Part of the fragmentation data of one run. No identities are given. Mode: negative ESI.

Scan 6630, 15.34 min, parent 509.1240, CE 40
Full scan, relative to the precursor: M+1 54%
mz[62.919]=20
mz[99.926]=100
mz[100.934]=25
mz[156.922]=20
mz[177.903]=28
mz[177.939]=34
mz[190.816]=23
mz[199.007]=21
mz[259.186]=21
mz[403.358]=26
mz[509.125]=85

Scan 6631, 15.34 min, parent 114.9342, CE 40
mz[97.931]=33
mz[114.934]=100

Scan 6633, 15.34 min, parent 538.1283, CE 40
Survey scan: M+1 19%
mz[73.876]=16
mz[92.084]=32
mz[99.926]=100
mz[111.861]=18
mz[163.189]=21

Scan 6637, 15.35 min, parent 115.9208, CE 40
mz[97.931]=9
mz[99.926]=100

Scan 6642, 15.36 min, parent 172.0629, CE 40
mz[92.084]=21
mz[97.932]=32
mz[99.926]=28
mz[114.934]=24
mz[127.874]=41
mz[128.881]=23
mz[134.866]=100
mz[136.863]=88
mz[136.894]=23

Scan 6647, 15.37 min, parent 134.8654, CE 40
mz[99.926]=26
mz[134.866]=100

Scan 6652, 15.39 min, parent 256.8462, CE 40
mz[99.926]=9
mz[116.929]=100

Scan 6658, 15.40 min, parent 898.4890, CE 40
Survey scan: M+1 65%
mz[99.926]=4
mz[112.986]=15
mz[116.929]=100

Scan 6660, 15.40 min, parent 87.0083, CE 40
mz[70.625]=14
mz[79.056]=15
mz[82.572]=14
mz[87.008]=100

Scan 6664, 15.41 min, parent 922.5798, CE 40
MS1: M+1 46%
mz[87.913]=7
mz[90.022]=7
mz[92.083]=8
mz[112.986]=100
mz[116.929]=29
mz[209.962]=7
mz[240.042]=8
mz[295.189]=8
mz[389.775]=8
mz[478.297]=7
mz[878.570]=8
mz[884.076]=8

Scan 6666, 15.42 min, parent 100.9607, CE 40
mz[83.931]=6
mz[100.961]=100

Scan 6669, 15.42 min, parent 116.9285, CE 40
mz[99.926]=40
mz[116.929]=100

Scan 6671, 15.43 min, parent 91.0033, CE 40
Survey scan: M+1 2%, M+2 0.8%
mz[65.014]=100

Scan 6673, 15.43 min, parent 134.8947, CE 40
mz[99.926]=7
mz[134.895]=100

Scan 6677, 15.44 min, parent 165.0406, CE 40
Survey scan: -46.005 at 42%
mz[66.009]=6
mz[74.990]=9
mz[78.959]=5
mz[92.084]=55
mz[149.010]=100
mz[165.042]=8

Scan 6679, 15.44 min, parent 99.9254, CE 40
mz[73.917]=1
mz[83.931]=1
mz[97.931]=4
mz[99.926]=100

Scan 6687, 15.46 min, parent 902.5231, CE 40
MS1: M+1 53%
mz[99.926]=6
mz[116.929]=100

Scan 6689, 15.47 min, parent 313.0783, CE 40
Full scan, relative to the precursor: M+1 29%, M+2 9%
mz[74.990]=47
mz[88.938]=4
mz[91.022]=100
mz[92.083]=16
mz[93.001]=42
mz[251.299]=4

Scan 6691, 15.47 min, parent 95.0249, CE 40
mz[68.013]=19
mz[79.957]=100
mz[95.025]=79

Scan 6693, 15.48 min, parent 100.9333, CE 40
mz[83.931]=2
mz[100.933]=100

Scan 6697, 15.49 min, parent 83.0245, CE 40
mz[66.959]=2
mz[68.001]=1
mz[83.025]=100

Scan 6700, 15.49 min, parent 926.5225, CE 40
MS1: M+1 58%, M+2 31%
mz[99.926]=8
mz[116.929]=100

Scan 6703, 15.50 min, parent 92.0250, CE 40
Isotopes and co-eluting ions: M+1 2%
mz[65.014]=100
mz[92.025]=83

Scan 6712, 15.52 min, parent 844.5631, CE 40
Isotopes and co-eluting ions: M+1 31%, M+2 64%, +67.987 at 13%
mz[78.959]=100
mz[92.082]=99
mz[92.088]=36
mz[273.764]=22
mz[283.265]=88
mz[303.235]=99
mz[473.669]=21
mz[653.205]=26
mz[706.571]=24
mz[794.571]=30

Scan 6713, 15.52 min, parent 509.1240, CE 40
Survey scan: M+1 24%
mz[85.022]=14
mz[92.084]=100
mz[99.925]=65
mz[109.065]=12
mz[135.135]=13
mz[165.186]=13
mz[177.903]=16
mz[177.939]=16
mz[192.132]=11
mz[204.858]=13
mz[484.900]=14
mz[509.123]=57

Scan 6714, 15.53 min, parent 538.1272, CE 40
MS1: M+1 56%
mz[64.025]=21
mz[99.926]=100
mz[183.117]=20
mz[371.370]=22
mz[474.138]=28
mz[488.549]=23

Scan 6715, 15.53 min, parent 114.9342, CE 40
mz[97.931]=33
mz[114.934]=100

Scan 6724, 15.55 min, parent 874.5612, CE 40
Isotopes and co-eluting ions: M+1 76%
mz[78.959]=19
mz[81.106]=18
mz[92.085]=23
mz[116.929]=78
mz[177.004]=19
mz[303.232]=100
mz[843.157]=23
mz[862.755]=19

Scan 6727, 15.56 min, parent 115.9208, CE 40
mz[97.931]=8
mz[99.926]=100

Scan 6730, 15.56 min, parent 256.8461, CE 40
mz[99.926]=9
mz[116.929]=100

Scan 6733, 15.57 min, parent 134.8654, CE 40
mz[99.926]=23
mz[134.866]=100

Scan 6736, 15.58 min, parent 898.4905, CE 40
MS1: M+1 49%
mz[99.926]=5
mz[112.986]=21
mz[116.929]=100

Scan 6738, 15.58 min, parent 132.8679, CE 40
mz[65.014]=3
mz[92.086]=1
mz[97.931]=1
mz[114.131]=1
mz[132.868]=100

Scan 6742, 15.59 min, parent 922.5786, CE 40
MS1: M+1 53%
mz[92.082]=54
mz[112.986]=100
mz[116.929]=28
mz[145.100]=7
mz[150.830]=6
mz[307.951]=6
mz[309.157]=7
mz[410.998]=8
mz[502.236]=6
mz[744.780]=7

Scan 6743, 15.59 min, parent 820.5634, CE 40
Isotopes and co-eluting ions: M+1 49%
mz[78.959]=12
mz[81.096]=9
mz[92.082]=100
mz[116.929]=9
mz[249.285]=9
mz[279.234]=69
mz[281.190]=9
mz[283.265]=13
mz[375.055]=9
mz[405.250]=10
mz[687.250]=10
mz[703.168]=10
mz[770.577]=43

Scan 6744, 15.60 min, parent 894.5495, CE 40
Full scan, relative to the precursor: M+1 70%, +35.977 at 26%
mz[63.969]=27
mz[92.086]=23
mz[112.986]=100
mz[170.089]=33
mz[369.792]=24

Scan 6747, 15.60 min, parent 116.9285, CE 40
mz[99.926]=35
mz[116.929]=100

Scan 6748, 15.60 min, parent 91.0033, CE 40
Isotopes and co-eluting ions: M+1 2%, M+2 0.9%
mz[52.750]=40
mz[65.014]=100
mz[70.849]=42

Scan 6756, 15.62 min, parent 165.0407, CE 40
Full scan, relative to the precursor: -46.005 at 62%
mz[66.009]=5
mz[74.990]=17
mz[91.022]=6
mz[149.010]=100
mz[165.041]=9

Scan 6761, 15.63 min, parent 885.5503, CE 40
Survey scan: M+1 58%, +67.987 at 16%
mz[78.959]=59
mz[92.086]=100
mz[116.928]=18
mz[283.265]=19
mz[293.293]=15
mz[336.732]=14
mz[356.057]=17
mz[664.367]=21
mz[690.923]=17

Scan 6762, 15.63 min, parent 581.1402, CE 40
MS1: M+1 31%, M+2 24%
mz[76.030]=15
mz[91.022]=92
mz[145.936]=14
mz[149.010]=20
mz[169.846]=16
mz[181.797]=17
mz[223.029]=100
mz[527.789]=17

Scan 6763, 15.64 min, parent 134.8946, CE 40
mz[99.926]=8
mz[134.895]=100

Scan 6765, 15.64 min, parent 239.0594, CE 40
mz[74.990]=15
mz[91.022]=14
mz[93.001]=11
mz[149.009]=9
mz[206.997]=5
mz[223.029]=100

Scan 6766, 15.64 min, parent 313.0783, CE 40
mz[74.990]=37
mz[91.022]=100
mz[92.086]=13
mz[93.001]=33

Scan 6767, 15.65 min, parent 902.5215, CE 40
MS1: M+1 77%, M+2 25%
mz[99.926]=6
mz[116.929]=100

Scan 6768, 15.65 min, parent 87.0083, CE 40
mz[52.805]=16
mz[87.008]=100

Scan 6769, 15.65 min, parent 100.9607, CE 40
mz[83.930]=6
mz[100.961]=100

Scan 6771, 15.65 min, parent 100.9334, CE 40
mz[83.930]=1
mz[100.933]=100

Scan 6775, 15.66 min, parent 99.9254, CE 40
mz[80.074]=1
mz[83.931]=1
mz[97.931]=5
mz[99.926]=100

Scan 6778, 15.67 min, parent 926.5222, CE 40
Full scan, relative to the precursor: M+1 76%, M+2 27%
mz[99.926]=9
mz[116.929]=100

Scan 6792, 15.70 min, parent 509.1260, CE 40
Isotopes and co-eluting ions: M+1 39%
mz[92.084]=34
mz[99.926]=100
mz[108.927]=26
mz[177.904]=50
mz[177.940]=39
mz[509.125]=91

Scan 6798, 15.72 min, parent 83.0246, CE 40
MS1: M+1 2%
mz[66.958]=1
mz[74.107]=1
mz[76.080]=1
mz[83.025]=100

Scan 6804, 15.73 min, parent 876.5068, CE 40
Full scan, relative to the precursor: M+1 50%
mz[92.082]=17
mz[99.926]=5
mz[116.929]=100

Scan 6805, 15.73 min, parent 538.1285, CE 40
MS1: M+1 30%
mz[99.925]=100
mz[165.095]=25
mz[204.959]=26
mz[218.845]=25
mz[304.703]=28
mz[378.264]=27
mz[483.419]=26

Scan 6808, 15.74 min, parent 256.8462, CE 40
mz[99.926]=9
mz[116.929]=100

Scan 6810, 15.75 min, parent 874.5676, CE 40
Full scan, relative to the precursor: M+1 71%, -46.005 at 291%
mz[66.996]=39
mz[116.928]=100
mz[221.173]=44
mz[303.233]=72
mz[362.445]=47
mz[693.241]=54
mz[859.296]=58

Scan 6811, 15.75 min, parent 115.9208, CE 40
mz[97.931]=8
mz[99.926]=100

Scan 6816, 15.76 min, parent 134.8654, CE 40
mz[99.926]=21
mz[134.866]=100

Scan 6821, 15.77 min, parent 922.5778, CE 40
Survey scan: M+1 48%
mz[92.085]=73
mz[108.939]=6
mz[112.986]=100
mz[116.929]=13
mz[446.692]=8
mz[712.155]=7
mz[756.935]=8
mz[837.717]=7

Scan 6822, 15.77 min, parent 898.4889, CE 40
mz[92.080]=7
mz[92.087]=19
mz[112.986]=19
mz[116.929]=100

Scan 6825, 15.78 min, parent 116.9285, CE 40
mz[99.926]=35
mz[116.929]=100

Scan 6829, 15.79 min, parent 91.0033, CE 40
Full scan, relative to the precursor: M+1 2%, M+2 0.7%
mz[65.014]=100
mz[70.031]=63
mz[81.990]=76

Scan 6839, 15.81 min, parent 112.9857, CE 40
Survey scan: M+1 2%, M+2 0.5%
mz[68.995]=100

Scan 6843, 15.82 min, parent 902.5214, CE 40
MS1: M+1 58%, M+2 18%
mz[99.926]=7
mz[116.929]=100

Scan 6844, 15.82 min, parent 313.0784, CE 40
mz[74.990]=29
mz[91.022]=100
mz[93.001]=41

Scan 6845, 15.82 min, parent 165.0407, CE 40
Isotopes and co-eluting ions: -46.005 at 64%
mz[66.009]=9
mz[74.990]=7
mz[91.022]=7
mz[92.087]=4
mz[93.001]=8
mz[116.928]=4
mz[121.029]=5
mz[149.010]=100
mz[165.041]=14

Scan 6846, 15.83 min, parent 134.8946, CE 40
mz[99.926]=8
mz[134.895]=100

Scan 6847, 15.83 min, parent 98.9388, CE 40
mz[77.873]=2
mz[78.959]=3
mz[98.939]=100

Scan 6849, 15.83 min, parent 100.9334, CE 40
mz[83.930]=1
mz[100.933]=100

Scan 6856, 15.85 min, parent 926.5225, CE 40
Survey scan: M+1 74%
mz[99.926]=8
mz[116.929]=100

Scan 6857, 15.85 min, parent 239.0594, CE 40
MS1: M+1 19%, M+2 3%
mz[74.990]=16
mz[91.022]=17
mz[93.001]=12
mz[149.010]=8
mz[223.029]=100

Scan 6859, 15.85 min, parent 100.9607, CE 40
mz[83.930]=5
mz[100.961]=100

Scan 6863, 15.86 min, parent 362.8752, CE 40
mz[92.084]=69
mz[99.925]=100
mz[100.934]=56
mz[113.081]=45
mz[123.001]=43
mz[138.048]=39
mz[312.743]=45
mz[332.327]=46
mz[335.202]=43
mz[350.316]=43

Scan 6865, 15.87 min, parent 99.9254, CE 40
mz[97.931]=7
mz[99.926]=100

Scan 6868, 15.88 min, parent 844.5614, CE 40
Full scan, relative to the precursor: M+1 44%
mz[76.957]=14
mz[78.959]=37
mz[116.110]=15
mz[165.169]=16
mz[168.044]=18
mz[204.116]=15
mz[215.272]=15
mz[283.265]=79
mz[303.234]=100
mz[620.528]=16
mz[692.060]=16
mz[794.576]=21

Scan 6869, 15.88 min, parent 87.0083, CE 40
mz[51.580]=20
mz[79.458]=19
mz[87.008]=100

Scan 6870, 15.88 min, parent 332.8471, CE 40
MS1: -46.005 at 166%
mz[99.926]=24
mz[116.928]=91
mz[174.864]=100
mz[189.852]=29

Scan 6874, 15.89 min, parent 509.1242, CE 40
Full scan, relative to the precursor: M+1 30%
mz[51.086]=28
mz[53.292]=26
mz[92.084]=100
mz[99.926]=63
mz[191.620]=30
mz[509.128]=58

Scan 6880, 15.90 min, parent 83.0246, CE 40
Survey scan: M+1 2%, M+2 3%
mz[56.976]=1
mz[63.005]=1
mz[66.959]=4
mz[83.025]=100

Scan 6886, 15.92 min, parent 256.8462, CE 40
mz[99.926]=8
mz[116.929]=100

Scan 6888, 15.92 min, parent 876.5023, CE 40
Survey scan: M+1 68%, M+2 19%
mz[116.929]=100

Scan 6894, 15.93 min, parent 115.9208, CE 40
mz[97.931]=9
mz[99.926]=100

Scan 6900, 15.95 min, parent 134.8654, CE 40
mz[99.926]=20
mz[134.866]=100

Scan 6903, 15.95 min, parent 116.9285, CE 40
mz[99.926]=33
mz[116.929]=100

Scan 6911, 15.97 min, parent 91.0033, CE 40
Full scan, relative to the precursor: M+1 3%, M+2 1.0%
mz[65.014]=100

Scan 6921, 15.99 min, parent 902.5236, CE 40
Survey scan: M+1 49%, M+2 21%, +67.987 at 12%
mz[99.926]=6
mz[116.929]=100

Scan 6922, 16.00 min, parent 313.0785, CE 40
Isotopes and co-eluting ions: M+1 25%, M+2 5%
mz[74.990]=38
mz[91.022]=100
mz[92.084]=6
mz[93.001]=42

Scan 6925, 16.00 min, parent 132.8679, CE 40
mz[65.014]=4
mz[67.030]=1
mz[91.030]=2
mz[106.041]=2
mz[132.868]=100

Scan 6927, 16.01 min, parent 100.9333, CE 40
mz[83.930]=1
mz[100.933]=100

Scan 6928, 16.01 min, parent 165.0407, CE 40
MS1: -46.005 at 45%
mz[66.009]=7
mz[74.990]=9
mz[82.041]=9
mz[91.022]=8
mz[92.084]=7
mz[93.001]=5
mz[135.996]=4
mz[149.010]=100
mz[165.041]=9

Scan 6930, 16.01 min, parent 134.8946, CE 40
mz[65.014]=1
mz[99.926]=8
mz[134.895]=100

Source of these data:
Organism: Canis lupus familiaris
Mass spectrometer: Thermo Q Exactive Orbitrap
Study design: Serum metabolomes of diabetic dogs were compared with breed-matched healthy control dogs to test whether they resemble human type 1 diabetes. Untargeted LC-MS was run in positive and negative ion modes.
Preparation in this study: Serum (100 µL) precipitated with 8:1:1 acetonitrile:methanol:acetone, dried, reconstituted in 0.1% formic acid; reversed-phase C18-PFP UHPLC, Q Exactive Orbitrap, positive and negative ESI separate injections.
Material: serum
Sample: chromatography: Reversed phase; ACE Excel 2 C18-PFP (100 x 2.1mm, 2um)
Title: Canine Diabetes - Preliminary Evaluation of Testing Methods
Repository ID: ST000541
